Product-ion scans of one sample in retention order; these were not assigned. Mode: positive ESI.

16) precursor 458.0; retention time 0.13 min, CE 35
420.5   100.0

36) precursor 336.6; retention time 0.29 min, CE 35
281.5   100.0

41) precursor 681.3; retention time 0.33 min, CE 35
527.9   100.0

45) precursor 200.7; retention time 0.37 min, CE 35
140.0   100.0

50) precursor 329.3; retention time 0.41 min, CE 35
310.6   7.3 / 311.3   100.0 / 312.4   3.6 / 329.1   35.5

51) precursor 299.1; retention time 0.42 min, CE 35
281.2   100.0 / 284.2   4.8

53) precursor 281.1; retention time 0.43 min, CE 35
249.1   7.7 / 265.1   100.0 / 266.1   5.2 / 267.1   2.9

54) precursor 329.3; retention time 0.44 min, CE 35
312.2   100.0

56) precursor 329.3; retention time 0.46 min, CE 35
311.3   100.0 / 312.4   3.7 / 329.2   34.8

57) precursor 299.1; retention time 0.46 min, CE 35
92.9   40.6 / 115.2   42.7 / 216.5   49.6 / 229.2   23.4 / 281.2   56.0
283.0   100.0

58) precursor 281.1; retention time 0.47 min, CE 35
249.1   7.4 / 265.1   100.0 / 266.2   4.9 / 267.1   2.2

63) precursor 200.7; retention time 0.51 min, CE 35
116.1   47.7 / 131.1   100.0 / 158.9   54.1

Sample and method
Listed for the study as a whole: Medicago truncatula, blank sample
Mass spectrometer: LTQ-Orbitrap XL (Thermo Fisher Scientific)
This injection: organism: Medicago truncatula; treatment: Unlabeled; cultivar: Jemalong A17
Dataset: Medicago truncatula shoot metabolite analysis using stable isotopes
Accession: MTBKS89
